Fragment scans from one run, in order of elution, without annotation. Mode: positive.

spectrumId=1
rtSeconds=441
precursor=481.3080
#M/Z;Relative intensity %
481.3070;100
283.2622;65
89.0571;11
284.2638;11
133.0833;9
177.1107;5
239.2345;4
$$$$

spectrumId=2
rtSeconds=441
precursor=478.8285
#M/Z;Relative intensity %
283.2610;100
89.0582;14
284.2656;13
133.0834;9
239.2341;6
177.1098;5
$$$$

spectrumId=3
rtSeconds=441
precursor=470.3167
#M/Z;Relative intensity %
283.2612;100
284.2646;19
89.0566;9
133.0851;8
470.3167;8
239.2352;7
95.0857;4
$$$$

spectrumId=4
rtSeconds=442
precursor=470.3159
#M/Z;Relative intensity %
283.2623;100
284.2643;19
89.0576;9
239.2355;8
133.0828;6
470.3103;5
$$$$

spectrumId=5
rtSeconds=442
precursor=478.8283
#M/Z;Relative intensity %
283.2612;100
284.2652;18
89.0577;10
133.0841;10
239.2353;6
$$$$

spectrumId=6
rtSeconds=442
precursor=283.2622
#M/Z;Relative intensity %
283.2591;100
97.1005;12
165.1241;11
260.8980;10
126.1314;10
95.0490;9
151.1061;7
270.1842;7
119.0838;7
112.1222;6
197.0813;6
245.2285;6
265.2448;6
239.1470;5
$$$$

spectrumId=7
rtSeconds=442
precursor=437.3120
#M/Z;Relative intensity %
283.2615;100
89.0568;31
133.0835;26
177.1083;23
98.9828;20
284.2705;15
239.2361;6
109.0972;5
434.2734;4
$$$$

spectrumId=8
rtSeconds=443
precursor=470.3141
#M/Z;Relative intensity %
283.2610;100
239.2353;12
284.2654;11
89.0573;8
177.1104;6
470.3166;4
$$$$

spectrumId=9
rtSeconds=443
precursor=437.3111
#M/Z;Relative intensity %
283.2614;100
133.0839;46
89.0578;21
98.9822;13
239.2364;12
177.1091;11
284.2615;9
109.0995;7
131.0678;7
87.0427;6
134.0869;5
221.1357;4
$$$$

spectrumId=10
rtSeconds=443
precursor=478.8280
#M/Z;Relative intensity %
283.2619;100
255.2299;30
284.2655;15
89.0568;15
133.0819;7
177.1085;7
256.2375;6
188.1024;6
171.1346;4
221.1369;4
$$$$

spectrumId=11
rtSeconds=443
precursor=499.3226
#M/Z;Relative intensity %
499.3267;100
283.2619;23
284.2649;6
497.3332;3
87.0426;3
89.0579;2
227.1979;2
496.8167;2
188.0987;2
149.1429;2
492.3299;2
351.2364;2
251.1564;2
166.0848;2
$$$$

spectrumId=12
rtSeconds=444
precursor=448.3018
#M/Z;Relative intensity %
283.2610;100
284.2655;31
89.0577;16
239.2357;15
171.1315;12
95.0875;12
97.0976;7
140.0286;7
166.0810;7
98.9811;7
255.2273;7
136.0825;6
152.9994;6
81.0682;6
$$$$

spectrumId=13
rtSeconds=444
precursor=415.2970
#M/Z;Relative intensity %
283.2618;100
133.0823;39
89.0563;20
177.1116;18
284.2708;13
239.2351;11
95.0824;9
221.1357;9
83.0808;7
137.1304;7
346.2062;7
97.0993;6
153.0580;4
199.1221;4
$$$$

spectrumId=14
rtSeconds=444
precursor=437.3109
#M/Z;Relative intensity %
283.2614;100
133.0838;28
284.2661;20
177.1096;18
98.9817;13
89.0550;12
221.1361;8
265.1646;6
283.2252;6
434.7710;6
285.2730;4
435.2856;4
$$$$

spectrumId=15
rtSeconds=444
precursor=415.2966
#M/Z;Relative intensity %
283.2622;100
89.0576;42
133.0839;28
109.0984;15
284.2673;13
177.1120;10
89.0928;7
283.1965;7
83.0826;6
104.0504;6
398.2491;6
397.2292;6
115.0758;5
218.1002;5
$$$$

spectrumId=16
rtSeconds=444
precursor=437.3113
#M/Z;Relative intensity %
283.2597;100
89.0583;26
133.0841;24
98.9818;22
284.2694;15
177.1113;11
239.2311;9
434.7731;8
134.0878;7
377.2621;6
95.0839;6
123.1158;5
318.1859;5
354.2119;5
$$$$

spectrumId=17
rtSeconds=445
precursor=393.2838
#M/Z;Relative intensity %
283.2617;100
133.0827;50
89.0581;49
239.2321;22
284.2716;20
137.1331;13
177.1082;12
283.1392;9
283.1745;8
133.0550;7
87.0424;7
221.1380;7
97.0984;6
256.7184;6
$$$$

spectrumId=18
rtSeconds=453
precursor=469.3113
#M/Z;Relative intensity %
469.3131;100
287.2748;3
466.2873;3
285.2040;2
262.1505;2
453.3124;2
284.2611;2
411.2825;2
173.1318;2
467.5498;2
411.3218;2
187.0545;2
213.0720;2
197.1193;2
$$$$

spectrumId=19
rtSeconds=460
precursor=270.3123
#M/Z;Relative intensity %
270.3131;100
218.8639;4
85.0975;4
260.0909;4
102.0846;4
125.1294;4
109.0983;3
195.0797;3
229.9064;3
235.2119;3
$$$$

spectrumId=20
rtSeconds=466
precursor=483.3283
#M/Z;Relative intensity %
481.3487;100
483.3273;21
$$$$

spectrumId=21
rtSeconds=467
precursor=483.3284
#M/Z;Relative intensity %
481.3474;100
483.3332;31
121.1010;8
464.3935;6
481.2598;6
269.1659;4
$$$$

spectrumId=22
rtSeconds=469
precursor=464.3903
#M/Z;Relative intensity %
464.3883;100
380.2955;16
297.2840;10
171.0977;7
133.0804;7
312.2276;7
366.1443;7
126.0179;6
303.1680;6
326.2422;6
341.3062;6
351.1933;6
244.1703;6
254.1971;6
$$$$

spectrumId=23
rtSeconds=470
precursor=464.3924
#M/Z;Relative intensity %
312.2319;100
352.2642;89
95.0825;70
326.2467;63
380.2877;53
462.4035;49
195.1257;47
439.1627;46
98.0989;45
224.1351;43
241.2008;41
311.3080;41
296.1941;40
111.0747;37
$$$$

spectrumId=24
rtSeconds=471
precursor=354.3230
#M/Z;Relative intensity %
331.2983;100
313.2930;25
332.3024;17
113.0737;15
145.1035;13
115.0720;13
121.0998;12
103.0588;12
99.0606;11
117.0755;10
247.2067;10
93.0350;10
147.0829;10
107.0506;9
$$$$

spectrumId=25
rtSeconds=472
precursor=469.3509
#M/Z;Relative intensity %
469.3467;100
227.1977;25
466.5385;18
467.2836;9
166.0939;6
158.8634;6
466.3876;6
273.2568;5
455.3380;5
205.1767;5
355.3113;5
171.1399;5
385.3409;5
109.0979;5
$$$$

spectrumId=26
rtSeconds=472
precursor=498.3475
#M/Z;Relative intensity %
311.2930;100
312.2958;33
89.0568;31
133.0847;29
495.8243;18
177.1096;14
495.3271;13
498.3476;11
221.1332;5
313.3032;5
267.2655;5
87.0414;5
496.3281;4
$$$$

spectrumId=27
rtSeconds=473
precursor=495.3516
#M/Z;Relative intensity %
311.2930;100
133.0842;24
89.0573;20
312.2973;20
177.1098;16
221.1379;8
$$$$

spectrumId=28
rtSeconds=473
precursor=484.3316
#M/Z;Relative intensity %
311.2924;100
312.2963;15
171.1372;11
188.0983;7
83.0839;7
81.0684;6
133.0851;6
482.3514;6
227.1960;6
97.0988;5
313.2972;5
267.2663;4
89.0565;4
$$$$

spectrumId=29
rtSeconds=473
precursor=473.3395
#M/Z;Relative intensity %
311.2930;100
133.0837;49
312.2985;34
227.2003;22
89.0582;19
177.1068;13
199.1631;13
470.3612;13
124.0777;7
172.1391;7
90.0626;6
107.0681;6
171.1350;5
283.2609;5
$$$$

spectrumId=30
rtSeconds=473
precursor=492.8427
#M/Z;Relative intensity %
311.2924;100
312.2984;17
177.1085;14
89.0573;14
133.0852;9
297.2797;6
$$$$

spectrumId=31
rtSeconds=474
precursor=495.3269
#M/Z;Relative intensity %
311.2922;100
495.3229;89
312.2968;28
133.0836;22
89.0572;18
177.1107;16
$$$$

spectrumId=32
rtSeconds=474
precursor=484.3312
#M/Z;Relative intensity %
311.2925;100
312.2976;35
133.0843;10
89.0566;10
267.2687;8
227.1954;5
85.0987;5
111.1159;5
481.3573;5
81.0674;4
481.2976;4
$$$$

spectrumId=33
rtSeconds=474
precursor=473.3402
#M/Z;Relative intensity %
311.2934;100
133.0851;29
89.0577;19
312.2975;17
177.1100;12
227.1983;10
313.3044;8
171.1336;6
175.0930;6
221.1377;6
471.3187;5
97.0988;4
199.1678;4
95.0809;4
$$$$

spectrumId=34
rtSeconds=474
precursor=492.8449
#M/Z;Relative intensity %
311.2931;100
133.0840;25
312.2938;17
89.0573;15
177.1117;9
$$$$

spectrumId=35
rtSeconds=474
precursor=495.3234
#M/Z;Relative intensity %
495.3217;100
311.2927;83
312.2970;22
89.0575;16
133.0836;15
177.1099;14
267.2675;4
$$$$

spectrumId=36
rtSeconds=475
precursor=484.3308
#M/Z;Relative intensity %
311.2938;100
312.2975;29
133.0833;6
177.1105;6
267.2631;6
$$$$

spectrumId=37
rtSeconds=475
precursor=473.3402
#M/Z;Relative intensity %
311.2934;100
312.2965;27
133.0829;18
89.0559;17
177.1102;11
$$$$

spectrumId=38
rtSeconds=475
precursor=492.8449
#M/Z;Relative intensity %
311.2921;100
312.2975;23
89.0579;17
133.0843;14
177.1125;7
297.2775;5
$$$$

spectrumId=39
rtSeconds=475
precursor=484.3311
#M/Z;Relative intensity %
311.2939;100
312.2997;21
267.2644;9
133.0847;7
188.1040;5
254.1442;5
89.0583;5
$$$$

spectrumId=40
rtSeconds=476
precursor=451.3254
#M/Z;Relative intensity %
311.2928;100
312.2958;33
133.0834;28
177.1085;17
89.0571;14
227.1999;11
313.2952;7
265.1689;5
95.0811;4
$$$$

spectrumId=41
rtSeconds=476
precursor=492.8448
#M/Z;Relative intensity %
311.2927;100
312.2966;21
133.0831;17
177.1102;13
89.0582;8
221.1406;5
131.0666;5
109.0983;5
$$$$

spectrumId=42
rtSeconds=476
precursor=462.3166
#M/Z;Relative intensity %
311.2922;100
312.2967;21
133.0849;16
267.2687;16
95.0834;10
326.2493;7
312.2341;7
81.0683;7
239.1446;7
313.3121;6
177.1069;5
298.2151;5
227.2024;5
253.1624;5
$$$$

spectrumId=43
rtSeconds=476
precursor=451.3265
#M/Z;Relative intensity %
311.2935;100
133.0846;36
89.0570;20
312.2954;19
177.1128;12
87.0424;9
175.0947;5
134.0878;5
155.0953;4
$$$$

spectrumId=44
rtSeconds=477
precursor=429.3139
#M/Z;Relative intensity %
311.2919;100
177.1097;22
312.2911;20
133.0838;16
134.0868;13
89.0563;12
427.3010;10
81.0681;8
171.1402;8
113.0562;7
124.0601;7
111.1123;6
344.2517;6
80.0529;6
$$$$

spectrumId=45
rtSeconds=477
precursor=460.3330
#M/Z;Relative intensity %
311.2957;100
312.3009;23
133.0845;23
283.2603;19
89.0576;14
239.1461;14
109.1002;13
123.1144;11
232.1326;11
85.0972;11
267.2664;10
296.1996;9
458.2888;9
155.0962;7
$$$$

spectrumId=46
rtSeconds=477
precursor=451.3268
#M/Z;Relative intensity %
311.2921;100
89.0570;29
133.0826;25
177.1104;19
312.2995;18
81.0673;6
134.0869;6
267.2596;5
268.2735;5
113.1296;4
$$$$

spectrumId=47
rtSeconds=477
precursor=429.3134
#M/Z;Relative intensity %
311.2937;100
133.0833;56
312.3005;41
177.1125;29
89.0572;24
267.2632;22
137.1292;15
83.0839;14
221.1375;14
90.0623;13
95.0827;13
171.1362;12
123.1113;11
227.1982;11
$$$$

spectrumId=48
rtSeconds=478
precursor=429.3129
#M/Z;Relative intensity %
311.2939;100
89.0581;29
133.0837;28
177.1087;19
312.2974;16
226.2202;11
267.2628;8
95.0847;8
427.2667;6
172.1349;6
227.2006;6
131.0683;6
134.0869;6
239.1456;6
$$$$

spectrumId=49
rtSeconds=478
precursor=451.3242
#M/Z;Relative intensity %
311.2929;100
133.0836;39
89.0577;32
267.2661;23
312.3000;19
177.1080;18
183.1699;13
448.7877;12
81.0678;12
313.3069;9
448.2857;8
102.0682;7
167.1006;7
111.0508;7
$$$$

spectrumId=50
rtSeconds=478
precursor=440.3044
#M/Z;Relative intensity %
311.2915;100
267.2672;22
438.5114;21
133.0824;20
95.0815;19
379.4677;16
203.1281;14
137.0950;13
312.3168;13
253.0731;12
166.0875;11
212.2361;11
139.1417;11
227.1906;11
$$$$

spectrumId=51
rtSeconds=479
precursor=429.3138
#M/Z;Relative intensity %
311.2932;100
312.2948;26
133.0839;19
89.0577;14
267.2662;7
200.1676;5
109.1004;5
250.2539;4
151.0726;4
268.2748;4
$$$$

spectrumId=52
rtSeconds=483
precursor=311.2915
#M/Z;Relative intensity %
311.2935;100
137.1358;1
95.0814;1
83.0825;1
179.1432;1
295.3219;1
306.1514;1
270.2731;1
110.0965;1
$$$$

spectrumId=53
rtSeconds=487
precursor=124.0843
#M/Z;Relative intensity %
124.0845;100
116.9717;4
$$$$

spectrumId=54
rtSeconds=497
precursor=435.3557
#M/Z;Relative intensity %
98.9814;100
433.2969;13
267.1702;7
311.2935;7
116.9952;6
197.0137;5
413.1921;4
194.9952;4
432.3544;4
$$$$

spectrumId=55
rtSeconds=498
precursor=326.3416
#M/Z;Relative intensity %
326.3459;100
151.1520;7
284.2876;7
237.0532;7
264.2061;6
243.2134;6
233.1441;6
255.1734;6
263.1474;6
286.2634;6
263.8919;5
205.1150;5
283.3164;5
285.3006;5
$$$$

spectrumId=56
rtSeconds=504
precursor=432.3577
#M/Z;Relative intensity %
432.3550;100
191.1049;89
98.9816;48
164.0797;36
109.0998;30
151.0726;24
189.0888;19
311.2914;18
152.0845;17
430.2828;16
190.0963;16
136.0799;14
403.1304;13
127.1126;13
$$$$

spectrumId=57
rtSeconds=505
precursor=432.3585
#M/Z;Relative intensity %
191.1050;100
432.3578;83
98.9817;39
164.0808;35
189.0881;14
192.1088;13
151.0755;12
152.0794;9
109.1001;8
415.3604;7
213.0016;6
311.2903;5
95.0818;5
218.1360;5
$$$$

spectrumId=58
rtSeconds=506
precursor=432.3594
#M/Z;Relative intensity %
432.3586;100
191.1046;94
164.0807;28
98.9823;27
152.0783;13
151.0734;12
189.0886;9
414.3414;9
175.0768;7
109.0996;7
192.1073;6
135.0768;6
295.3030;6
190.0971;5
$$$$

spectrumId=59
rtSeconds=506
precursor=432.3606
#M/Z;Relative intensity %
191.1048;100
432.3592;94
98.9820;40
164.0813;29
152.0805;19
189.0893;17
151.0739;15
165.0889;15
192.1101;14
109.0988;10
414.3468;7
190.0965;6
135.0773;6
187.1052;6
$$$$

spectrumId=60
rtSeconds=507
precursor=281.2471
#M/Z;Relative intensity %
97.0983;100
84.0789;99
266.2857;71
168.1674;37
96.0867;36
225.1788;35
137.0959;33
149.1280;33
201.8850;28
119.0831;26
$$$$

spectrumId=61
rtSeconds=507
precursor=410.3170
#M/Z;Relative intensity %
410.3158;100
151.0719;37
152.0798;23
191.1034;19
121.0995;16
203.1071;12
313.2617;11
203.1798;9
205.1321;9
175.0735;9
204.1185;9
83.0842;9
119.0829;9
283.1669;8
$$$$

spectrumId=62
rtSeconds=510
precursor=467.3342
#M/Z;Relative intensity %
467.3315;100
447.4105;3
339.3285;3
255.2389;3
331.3513;3
282.1553;3
422.3376;3
161.1267;2
115.0728;2
464.2725;2
217.1952;2
239.1541;2
315.2895;2
374.3104;2
$$$$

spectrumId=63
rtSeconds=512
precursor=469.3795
#M/Z;Relative intensity %
469.3846;100
467.3349;28
466.5162;5
467.5435;4
467.3946;2
466.2651;1
308.0276;1
270.1323;1
467.1443;1
219.0956;1
336.9386;1
449.4152;1
420.4300;1
466.0378;1
$$$$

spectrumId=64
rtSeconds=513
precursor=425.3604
#M/Z;Relative intensity %
425.3580;100
318.1164;3
87.0432;3
333.2921;3
151.0825;3
259.2451;3
423.3489;3
165.0647;3
423.3119;3
361.2132;2
175.1361;2
216.1773;2
195.1248;2
165.0914;2
$$$$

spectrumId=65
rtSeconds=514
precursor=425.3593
#M/Z;Relative intensity %
425.3570;100
149.0964;7
423.3449;6
304.1022;5
119.0825;4
121.0982;4
423.2996;4
235.2021;3
363.1773;3
87.0417;3
273.1821;3
280.3155;3
391.2972;3
118.0978;3
$$$$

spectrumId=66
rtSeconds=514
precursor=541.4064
#M/Z;Relative intensity %
541.4058;100
283.2608;11
199.1249;9
282.2826;8
539.3979;8
539.4486;8
175.1347;7
267.1703;5
280.2778;5
538.5679;5
284.2816;5
538.4328;4
490.0869;4
474.4298;4
$$$$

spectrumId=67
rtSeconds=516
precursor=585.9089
#M/Z;Relative intensity %
227.1989;100
585.9052;26
117.0872;10
255.2303;8
133.0818;8
309.2876;7
131.0845;6
228.2045;6
583.9106;6
271.2271;5
199.1395;5
582.9139;5
262.2380;5
583.3949;5
$$$$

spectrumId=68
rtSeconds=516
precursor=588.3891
#M/Z;Relative intensity %
227.1992;100
588.3860;60
586.4002;24
228.2006;15
585.9064;14
87.0402;6
221.1393;5
585.4297;5
585.7550;5
95.0835;5
199.1317;4
381.3596;4
398.1894;4
334.2450;4
$$$$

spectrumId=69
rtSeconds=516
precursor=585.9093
#M/Z;Relative intensity %
227.1989;100
585.9084;16
228.2054;12
582.3947;10
108.0832;7
183.1746;6
199.1301;6
133.0822;6
255.2277;5
114.0665;5
199.1641;5
173.1590;5
426.2834;4
525.4171;4
$$$$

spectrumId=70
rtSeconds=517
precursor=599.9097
#M/Z;Relative intensity %
227.1978;100
279.2318;25
199.1707;24
87.0417;20
579.5010;20
228.2067;16
597.4456;15
597.4068;15
299.2527;13
179.1795;13
281.2412;12
166.1228;11
189.0689;10
315.2510;10
$$$$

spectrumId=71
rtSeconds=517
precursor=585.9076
#M/Z;Relative intensity %
227.1994;100
585.9067;30
228.2000;16
582.4041;11
199.1345;10
199.1673;10
345.7287;9
255.2213;8
117.0499;8
117.0868;8
582.9109;7
583.4249;7
123.1174;7
87.0428;6
$$$$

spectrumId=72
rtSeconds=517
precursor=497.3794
#M/Z;Relative intensity %
497.3828;100
495.5652;8
494.5651;8
185.1892;5
177.1064;5
175.0952;5
125.1312;5
495.2435;5
321.2886;4
137.1271;4
136.0659;4
139.1448;4
270.1807;4
296.2230;4
$$$$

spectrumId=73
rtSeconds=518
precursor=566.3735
#M/Z;Relative intensity %
566.3698;100
227.1992;80
228.1995;16
282.2770;16
310.3064;15
564.3902;11
327.3374;10
563.9042;10
117.0878;8
312.3024;8
133.0820;8
545.4852;6
199.1700;6
311.2944;6
$$$$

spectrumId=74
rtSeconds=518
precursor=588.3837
#M/Z;Relative intensity %
588.3842;100
227.1980;50
586.4104;24
175.1286;17
117.0885;12
228.2081;8
115.1114;7
233.1743;7
352.2473;7
283.2589;7
87.0437;6
146.1145;5
585.8931;4
333.1956;4
$$$$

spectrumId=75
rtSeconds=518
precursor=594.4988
#M/Z;Relative intensity %
339.3239;100
594.4941;31
340.3251;20
577.4675;15
89.0589;12
117.0884;11
310.3094;9
578.4680;9
591.4284;9
327.3377;8
177.1063;8
279.2287;7
175.1270;7
133.0824;6
$$$$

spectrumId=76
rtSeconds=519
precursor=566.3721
#M/Z;Relative intensity %
566.3751;100
227.1995;57
563.8876;10
310.3094;8
117.0542;6
228.1949;6
283.2636;6
177.1134;5
117.0859;5
564.3893;5
139.1090;4
545.4910;4
563.3862;4
545.4585;3
$$$$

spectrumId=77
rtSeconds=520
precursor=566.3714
#M/Z;Relative intensity %
566.3737;100
227.1972;27
282.2840;11
310.3062;8
117.0902;8
257.1764;5
171.1375;5
545.4963;5
228.2003;4
283.2595;4
563.8959;4
564.3956;4
197.0830;4
327.3347;4
$$$$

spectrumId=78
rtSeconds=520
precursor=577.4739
#M/Z;Relative intensity %
339.3240;100
559.4715;51
340.3269;32
557.4548;23
560.4677;20
575.4694;18
449.3567;16
175.1350;16
391.3680;15
405.3770;14
95.0815;13
227.1959;12
277.2124;12
561.5029;11
$$$$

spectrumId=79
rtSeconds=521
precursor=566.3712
#M/Z;Relative intensity %
566.3688;100
227.1986;23
282.2765;12
310.3111;8
545.4848;7
117.0495;5
564.3990;5
121.0998;5
177.1097;4
199.1672;4
283.2812;4
175.1391;4
309.3268;4
369.1950;4
$$$$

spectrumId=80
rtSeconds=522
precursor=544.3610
#M/Z;Relative intensity %
544.3580;100
227.2000;32
117.0895;11
228.2023;8
199.1679;8
175.1297;7
541.5414;6
133.0831;6
541.4277;4
136.0790;4
89.0508;4
542.5068;4
252.2561;3
102.0601;3
$$$$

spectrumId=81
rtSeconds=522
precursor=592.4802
#M/Z;Relative intensity %
199.1671;100
227.1976;96
592.4750;54
115.1085;41
339.3229;25
175.1321;24
117.0887;23
173.1512;21
255.2322;18
311.2963;14
233.1696;13
352.2483;10
291.2090;8
310.3125;7
$$$$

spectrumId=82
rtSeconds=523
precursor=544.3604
#M/Z;Relative intensity %
544.3573;100
227.1959;22
228.1989;6
81.0306;5
244.1920;4
329.1822;4
542.4199;4
199.1656;4
174.1200;4
127.1073;4
151.1459;4
273.1826;3
380.7530;3
133.0788;3
$$$$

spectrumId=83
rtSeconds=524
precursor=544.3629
#M/Z;Relative intensity %
544.3585;100
227.2024;13
273.6941;13
331.2244;12
177.1144;12
541.3963;12
301.2134;11
199.1701;10
541.4731;10
523.4142;9
244.1680;8
541.8843;8
419.3900;8
537.4868;8
$$$$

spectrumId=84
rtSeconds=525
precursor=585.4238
#M/Z;Relative intensity %
585.4314;100
583.4219;30
115.1094;14
157.1235;11
115.0724;10
264.2756;9
117.0558;9
173.1508;8
197.1582;7
336.2291;7
233.1753;6
218.1537;6
547.5153;6
119.0825;6
$$$$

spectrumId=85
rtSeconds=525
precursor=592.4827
#M/Z;Relative intensity %
255.2282;100
592.4830;70
199.1681;62
171.1373;56
117.0890;50
227.1988;50
115.1100;47
175.1290;26
117.0509;21
256.2320;19
228.2030;16
310.3077;16
233.1700;16
311.3082;16
$$$$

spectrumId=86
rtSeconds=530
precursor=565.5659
#M/Z;Relative intensity %
565.5600;100
282.2790;83
310.3081;83
562.4874;33
299.3048;31
311.3040;28
281.2970;24
284.2849;20
327.3367;20
309.3304;14
186.1208;12
562.3342;11
108.9540;10
161.1351;9
$$$$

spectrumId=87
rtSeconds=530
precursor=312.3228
#M/Z;Relative intensity %
312.3253;100
233.1981;7
115.0788;6
297.0733;6
310.1029;6
292.2070;5
254.1386;5
156.1328;4
310.2875;4
149.1287;4
294.3160;4
270.2725;4
190.0901;4
310.2193;3
$$$$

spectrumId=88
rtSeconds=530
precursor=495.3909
#M/Z;Relative intensity %
98.9819;100
435.3541;32
457.3471;19
436.3665;16
267.1773;11
493.5384;11
268.1718;10
242.2526;7
267.1523;7
458.3452;7
97.0998;6
89.0542;6
203.1293;6
229.0415;5
$$$$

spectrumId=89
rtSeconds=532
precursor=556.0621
#M/Z;Relative intensity %
117.0870;100
553.4036;86
541.4605;56
108.0841;45
357.2767;43
291.2279;42
145.0976;41
175.1288;38
305.2453;35
124.0872;31
263.2344;30
215.1401;30
225.1123;28
247.1564;28
$$$$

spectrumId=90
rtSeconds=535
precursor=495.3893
#M/Z;Relative intensity %
98.9818;100
435.3632;16
267.1732;15
436.3606;14
457.3341;13
268.1720;10
283.2512;7
87.0416;7
255.2383;6
101.0662;6
194.0058;6
131.1075;5
109.0998;5
269.1746;5
$$$$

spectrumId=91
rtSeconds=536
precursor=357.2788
#M/Z;Relative intensity %
357.2751;100
215.1793;14
149.1291;11
310.3079;11
261.1815;10
355.2660;10
147.1201;8
133.0994;7
145.0976;6
93.0687;6
189.1576;6
355.3274;6
160.1059;5
109.0837;5
$$$$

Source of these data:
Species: Homo sapiens
Mass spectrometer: maXis
Study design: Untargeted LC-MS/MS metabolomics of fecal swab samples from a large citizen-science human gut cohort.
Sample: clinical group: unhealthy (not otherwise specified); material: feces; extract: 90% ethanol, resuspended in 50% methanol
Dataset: AmericanGut3K dataset
